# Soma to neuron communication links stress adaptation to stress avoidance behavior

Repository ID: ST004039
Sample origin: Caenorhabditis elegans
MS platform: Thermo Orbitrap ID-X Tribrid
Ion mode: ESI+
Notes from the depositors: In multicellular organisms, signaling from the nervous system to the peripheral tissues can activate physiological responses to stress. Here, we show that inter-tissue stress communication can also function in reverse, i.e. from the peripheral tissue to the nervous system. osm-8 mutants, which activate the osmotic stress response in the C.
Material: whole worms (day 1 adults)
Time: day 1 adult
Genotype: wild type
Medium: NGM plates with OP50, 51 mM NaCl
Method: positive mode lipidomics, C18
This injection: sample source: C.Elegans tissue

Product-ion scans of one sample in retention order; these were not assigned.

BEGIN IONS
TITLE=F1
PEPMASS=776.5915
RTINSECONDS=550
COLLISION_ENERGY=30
101.9173 7
184.0734 100
254.9205 9
644.5954 7
END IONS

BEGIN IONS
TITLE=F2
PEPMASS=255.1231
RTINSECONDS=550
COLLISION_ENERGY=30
77.9620 82
111.0447 82
161.1343 79
216.8106 100
221.0542 86
END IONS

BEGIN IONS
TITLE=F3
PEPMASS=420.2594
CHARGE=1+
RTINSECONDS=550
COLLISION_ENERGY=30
63.2192 92
64.7366 93
102.8289 87
105.6962 83
133.4538 100
END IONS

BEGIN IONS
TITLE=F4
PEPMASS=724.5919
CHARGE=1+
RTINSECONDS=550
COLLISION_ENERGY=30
123.1170 8
184.1698 18
185.1730 9
202.1081 7
283.2622 7
302.1973 13
313.2725 7
340.3208 56
341.3248 47
423.3988 5
477.8678 5
583.4733 16
624.5042 13
724.5922 100
END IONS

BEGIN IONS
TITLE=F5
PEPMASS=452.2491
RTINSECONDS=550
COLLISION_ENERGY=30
80.6013 66
89.0598 100
93.1918 70
105.2214 67
134.5092 65
180.5121 70
219.7154 70
262.3441 68
293.3799 72
418.4459 70
END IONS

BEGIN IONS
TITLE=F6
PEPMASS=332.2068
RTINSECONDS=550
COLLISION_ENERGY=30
60.4205 66
159.1513 68
169.0864 100
220.7467 62
END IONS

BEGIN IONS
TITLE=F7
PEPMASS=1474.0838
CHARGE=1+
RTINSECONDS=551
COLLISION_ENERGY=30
184.0732 100
185.0772 2
198.0889 2
718.5381 7
756.5555 6
831.0892 1
END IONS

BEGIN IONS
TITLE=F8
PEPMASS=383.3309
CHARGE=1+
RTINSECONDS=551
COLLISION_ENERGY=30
71.9806 23
175.8048 24
313.2798 21
334.6767 23
383.3300 100
END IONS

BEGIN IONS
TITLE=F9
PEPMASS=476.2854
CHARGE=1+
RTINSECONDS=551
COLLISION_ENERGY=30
84.6150 79
94.0409 88
101.9604 76
190.6304 100
244.1421 94
END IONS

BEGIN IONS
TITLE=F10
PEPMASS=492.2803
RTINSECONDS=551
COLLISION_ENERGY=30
58.2725 76
59.3229 69
74.4832 66
80.7283 66
102.1273 100
END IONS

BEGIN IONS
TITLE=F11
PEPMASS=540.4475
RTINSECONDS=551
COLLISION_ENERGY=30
89.0597 100
133.0859 77
188.1098 38
213.2167 37
357.0096 40
532.8554 58
END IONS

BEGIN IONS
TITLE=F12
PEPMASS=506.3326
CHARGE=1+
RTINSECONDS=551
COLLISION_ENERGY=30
71.8874 62
88.1118 100
115.0743 56
150.1905 59
205.1022 61
428.0958 64
END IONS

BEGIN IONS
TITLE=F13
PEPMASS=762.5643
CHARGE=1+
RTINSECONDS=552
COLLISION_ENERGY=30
81.9630 27
85.1009 31
119.0855 27
184.0737 81
337.2748 65
387.0834 32
559.9614 30
587.5453 35
621.4883 100
END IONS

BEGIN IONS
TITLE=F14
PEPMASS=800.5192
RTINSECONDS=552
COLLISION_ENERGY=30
114.1064 26
184.0733 100
192.0396 28
800.5240 79
END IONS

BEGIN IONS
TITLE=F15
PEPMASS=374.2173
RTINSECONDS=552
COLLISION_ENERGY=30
88.1120 100
259.0076 87
295.8679 79
347.7510 59
END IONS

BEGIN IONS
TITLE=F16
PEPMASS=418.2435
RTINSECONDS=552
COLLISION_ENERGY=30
61.1075 100
112.8936 92
116.9432 91
186.9977 88
END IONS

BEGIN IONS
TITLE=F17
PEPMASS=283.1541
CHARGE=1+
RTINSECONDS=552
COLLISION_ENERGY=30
52.0388 92
74.0816 90
74.9844 86
80.9479 100
93.8889 87
108.1169 84
118.0281 93
148.8553 81
148.8729 84
157.9805 85
165.1756 93
173.8520 81
174.1426 86
242.9926 83
END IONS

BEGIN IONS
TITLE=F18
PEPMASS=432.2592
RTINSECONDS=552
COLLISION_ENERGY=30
55.5968 33
74.8717 33
76.7140 32
88.1120 100
92.4937 41
167.8197 36
END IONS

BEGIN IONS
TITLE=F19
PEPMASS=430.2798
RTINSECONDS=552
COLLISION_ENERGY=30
52.4060 61
88.1123 100
101.0675 67
203.2957 65
222.9398 64
255.3911 59
END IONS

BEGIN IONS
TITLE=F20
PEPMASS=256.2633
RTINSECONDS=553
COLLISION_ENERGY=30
137.9521 24
174.0505 23
204.2592 21
256.2635 100
END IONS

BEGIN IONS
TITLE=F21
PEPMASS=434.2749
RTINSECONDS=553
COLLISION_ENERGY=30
88.1121 100
97.0648 84
178.5855 96
END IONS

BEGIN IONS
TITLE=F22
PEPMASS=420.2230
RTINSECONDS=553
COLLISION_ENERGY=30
58.5673 97
70.0502 100
71.5943 99
102.7422 91
382.6519 93
END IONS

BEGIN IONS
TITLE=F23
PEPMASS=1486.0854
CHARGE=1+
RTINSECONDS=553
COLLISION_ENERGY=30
184.0733 100
185.0771 2
198.0895 2
257.2742 1
364.3340 1
718.5414 4
756.5621 1
768.5587 5
END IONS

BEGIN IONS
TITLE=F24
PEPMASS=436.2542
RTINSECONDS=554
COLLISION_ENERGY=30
149.0233 100
151.8972 33
198.1771 31
284.8619 35
359.0754 31
END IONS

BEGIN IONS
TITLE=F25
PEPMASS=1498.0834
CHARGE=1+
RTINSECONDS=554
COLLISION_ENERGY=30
184.0733 100
185.0770 5
439.5195 2
500.4962 2
527.9753 2
597.8751 2
718.5385 3
780.5499 2
925.9370 2
END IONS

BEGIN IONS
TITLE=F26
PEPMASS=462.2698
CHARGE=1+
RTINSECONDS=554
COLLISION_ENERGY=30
52.4817 91
58.2443 85
59.8779 81
60.0856 92
93.1809 100
134.5638 80
139.7163 89
206.5349 83
END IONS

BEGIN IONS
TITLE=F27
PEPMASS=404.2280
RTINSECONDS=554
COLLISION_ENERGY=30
88.1119 100
201.7584 60
328.9420 63
END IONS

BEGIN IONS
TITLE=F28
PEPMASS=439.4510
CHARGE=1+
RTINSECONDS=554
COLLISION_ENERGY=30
85.0353 85
90.9940 88
191.1698 99
265.2826 100
END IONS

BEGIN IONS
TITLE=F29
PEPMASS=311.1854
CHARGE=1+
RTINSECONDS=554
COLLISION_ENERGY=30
92.0510 95
109.1016 100
123.0799 86
224.8747 84
END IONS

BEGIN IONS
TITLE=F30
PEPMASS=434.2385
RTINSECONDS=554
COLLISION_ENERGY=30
50.6723 88
88.1115 98
96.5680 100
142.7004 98
193.0259 87
282.4572 98
END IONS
